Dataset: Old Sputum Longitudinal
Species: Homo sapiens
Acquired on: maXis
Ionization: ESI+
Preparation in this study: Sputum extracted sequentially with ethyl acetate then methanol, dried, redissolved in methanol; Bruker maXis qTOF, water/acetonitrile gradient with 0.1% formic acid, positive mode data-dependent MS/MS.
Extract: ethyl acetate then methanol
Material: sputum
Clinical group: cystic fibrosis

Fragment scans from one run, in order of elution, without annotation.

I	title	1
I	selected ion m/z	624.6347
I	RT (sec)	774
mz Abundance
103.0716 32
177.1121 31
197.8098 37
249.1463 31
265.0923 42
271.0174 35
296.6870 35
311.2903 37
338.3377 32
340.3573 42
355.0886 44
599.7203 38
603.4858 100
604.4933 90

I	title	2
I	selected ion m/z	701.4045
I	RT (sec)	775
mz Abundance
184.0689 48
223.0579 62
224.0618 58
227.0192 59
299.0670 56
355.0626 55
356.0665 66
359.0231 43
371.0952 66
461.3259 100
462.3276 81
538.3206 59
597.2927 43
699.6210 57

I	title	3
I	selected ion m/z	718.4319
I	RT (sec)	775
mz Abundance
167.0466 72
216.0711 61
223.0579 75
224.0623 77
297.0797 67
355.0719 75
371.1022 55
405.3160 57
406.3177 66
461.3279 100
463.3267 64
537.3271 67
577.5215 67
578.5218 76

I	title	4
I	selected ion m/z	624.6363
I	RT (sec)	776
mz Abundance
133.0770 47
210.2125 52
230.9985 62
265.2704 52
267.0848 53
270.0944 47
279.2807 50
282.0991 46
285.0791 54
311.2918 52
331.8766 47
340.3581 67
355.0602 68
603.4837 100

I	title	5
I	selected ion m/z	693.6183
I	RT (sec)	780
mz Abundance
107.0812 21
129.0457 23
159.1328 24
179.0929 26
184.0660 25
184.0876 26
233.1719 19
238.0918 20
247.2343 22
250.0987 21
294.2759 24
457.3832 19
551.5159 24
693.6080 100

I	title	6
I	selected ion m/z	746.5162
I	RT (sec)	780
mz Abundance
164.0012 100
208.1406 30
252.1604 32
288.6949 28
329.0735 35
361.0213 44
361.2754 40
385.2742 58
386.2650 43
387.2784 29
499.2885 31
593.3860 30
703.4631 36
704.4739 55

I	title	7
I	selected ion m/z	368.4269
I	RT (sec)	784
mz Abundance
155.1222 45
206.9942 32
215.1303 45
221.0861 36
237.1562 38
241.1777 42
249.0047 38
253.1186 40
266.9905 43
268.2585 35
311.1806 32
324.3236 100
326.3004 33
346.1513 41

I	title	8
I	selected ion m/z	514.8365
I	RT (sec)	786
mz Abundance
125.1274 33
177.9709 36
239.0874 28
264.2672 100
265.2716 44
286.7006 34
287.0544 31
383.0266 29
416.2892 29
416.8017 38
449.3137 40
450.2964 32
451.3062 33
489.8094 29

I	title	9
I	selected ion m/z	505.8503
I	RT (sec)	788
mz Abundance
166.0888 50
212.1033 57
233.7950 68
264.2704 50
277.1138 60
305.0900 60
352.7939 53
415.8160 55
424.8049 100
425.8265 73
453.7776 79
460.1613 50
469.7918 59
487.3359 85

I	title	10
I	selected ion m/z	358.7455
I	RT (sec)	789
mz Abundance
219.1703 24
221.0920 26
252.1446 27
297.2044 26
304.1871 31
304.6870 29
337.4049 24
338.2251 49
338.7265 39
339.2439 100
340.2174 24
348.7492 39
353.3920 26
356.2439 28

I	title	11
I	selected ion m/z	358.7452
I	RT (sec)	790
mz Abundance
213.1006 29
311.1665 31
312.9308 32
318.7080 31
321.2312 29
327.1850 32
329.2196 31
338.2273 99
338.2715 34
339.2434 100
341.0288 29
347.2318 48
347.7343 58
348.2333 29

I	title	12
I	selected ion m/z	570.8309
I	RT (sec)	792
mz Abundance
292.1089 16
313.1595 17
345.6664 16
365.1039 21
388.7675 17
400.7080 17
475.0721 19
490.5690 20
524.7170 16
524.8165 100
525.3193 76
525.8176 39
527.3028 16
535.3259 16

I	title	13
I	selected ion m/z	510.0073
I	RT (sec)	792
mz Abundance
324.1725 19
367.0567 19
415.3120 19
425.3223 40
442.4777 27
476.3261 27
493.3509 23
497.8396 25
499.3328 27
506.3572 20
506.8474 100
507.3434 43
507.8444 22
508.3347 46

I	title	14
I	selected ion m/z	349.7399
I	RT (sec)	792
mz Abundance
184.0760 29
186.9242 26
232.9255 27
287.1047 27
297.7087 29
315.1801 30
329.2233 32
331.2279 29
338.2292 30
338.7310 44
339.7491 28
340.2502 44
347.2327 100
347.7285 28

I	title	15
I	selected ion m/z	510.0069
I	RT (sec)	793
mz Abundance
193.0314 25
264.2658 51
373.2539 22
433.4802 24
492.8313 31
497.3322 35
497.8465 24
499.8532 25
506.3058 24
506.3485 55
506.8429 100
507.3476 54
507.8331 51
508.3431 29

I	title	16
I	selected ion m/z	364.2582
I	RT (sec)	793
mz Abundance
138.0014 33
177.0298 32
240.0265 71
250.2872 35
258.0344 41
319.1877 55
330.2340 47
330.7791 34
339.2440 34
341.2566 39
345.1894 32
355.2520 100
355.3919 34
364.2581 82

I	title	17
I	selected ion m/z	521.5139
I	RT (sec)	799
mz Abundance
161.0959 74
197.1300 73
306.0251 67
347.0880 75
395.4844 100
421.3504 79
444.7863 75
451.4967 97
464.3655 75
480.5164 82
488.1173 72
498.4954 72
507.4889 95
517.0068 76

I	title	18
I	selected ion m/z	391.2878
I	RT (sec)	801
mz Abundance
182.0011 50
226.9131 57
237.9915 52
240.0386 63
264.2761 100
268.8334 56
275.8199 51
309.9006 54
314.3752 52
339.7291 64
343.1812 52
355.1891 50
355.7968 53
389.1400 50

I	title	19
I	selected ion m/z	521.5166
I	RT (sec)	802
mz Abundance
380.2626 54
386.9767 55
403.4131 59
421.1953 62
425.8095 57
442.4824 59
442.9762 59
446.3991 60
451.4902 84
464.0269 60
465.1075 55
480.4747 56
498.4946 100
498.9812 55

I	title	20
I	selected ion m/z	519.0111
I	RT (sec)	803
mz Abundance
232.0154 45
266.9838 42
386.4743 41
425.8261 48
433.4800 75
442.4799 79
448.6931 63
450.7943 41
451.4932 100
460.1865 42
480.9965 47
498.4927 76
507.5027 47
507.9922 79

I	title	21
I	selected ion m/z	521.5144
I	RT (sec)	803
mz Abundance
115.0839 31
355.9959 27
386.4675 29
442.4883 55
442.9925 34
451.3140 28
469.2574 30
478.1732 30
481.5115 29
498.4931 28
499.4972 27
506.8653 32
507.4897 100
507.9812 28

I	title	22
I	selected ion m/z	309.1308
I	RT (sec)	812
mz Abundance
54.0590 23
96.0896 33
104.9744 26
133.9553 24
137.0019 100
138.0019 25
152.9966 62
153.9942 23
154.9933 27
161.0972 26
187.8150 25
189.9972 25
200.7952 26
201.1280 27

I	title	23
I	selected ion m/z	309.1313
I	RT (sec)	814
mz Abundance
108.0839 37
121.0070 92
122.9865 34
135.0397 30
136.9997 92
138.0049 31
139.0199 28
153.0043 34
154.0016 35
171.0070 100
172.1219 29
212.8832 36
230.8924 32
252.8779 28

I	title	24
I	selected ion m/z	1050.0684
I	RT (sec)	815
mz Abundance
58.9167 37
66.0142 37
127.0350 44
127.0732 16
129.0454 100
130.0487 39
539.4014 22
792.6507 16
829.7122 24
834.2457 27
932.3138 37
949.8727 38
966.8593 35
1013.8129 27

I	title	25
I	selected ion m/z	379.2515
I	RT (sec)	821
mz Abundance
103.0492 27
129.1043 29
153.0205 30
187.1448 29
209.0447 100
210.0400 48
211.0392 53
224.1285 35
232.8981 28
255.8797 36
270.8990 34
272.3221 33
302.8835 27
327.8041 33

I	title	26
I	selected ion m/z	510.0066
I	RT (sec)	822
mz Abundance
100.0698 24
161.0885 23
227.0991 19
361.9744 20
368.9651 22
393.2405 23
405.0934 23
424.4798 29
442.4777 35
451.4912 19
489.4768 26
493.2695 19
498.4870 100
507.4969 34

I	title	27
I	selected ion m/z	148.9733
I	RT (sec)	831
mz Abundance
89.9346 38
95.1072 40
106.0581 54
131.9708 43
134.0889 50
135.0982 100

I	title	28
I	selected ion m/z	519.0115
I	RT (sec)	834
mz Abundance
223.0516 51
368.9688 49
385.4676 46
386.4682 88
433.1404 52
442.4828 77
442.7120 54
451.4939 54
460.5024 58
480.4775 100
480.9791 50
489.4974 47
498.9949 47
508.0132 49

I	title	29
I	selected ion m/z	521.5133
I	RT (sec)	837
mz Abundance
386.4748 56
390.7590 40
395.4865 43
419.1728 50
442.4913 44
442.9676 43
453.4935 38
472.5042 45
480.4671 78
498.4957 100
498.9906 41
507.9929 68
516.5234 41
519.0042 45

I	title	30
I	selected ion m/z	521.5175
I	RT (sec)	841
mz Abundance
234.9491 56
252.9159 67
255.1610 85
292.9731 100
311.9565 58
319.1839 51
330.7572 31
339.8502 84
395.4726 47
430.0569 80
442.4942 78
454.9348 82
458.9708 69
507.1743 65
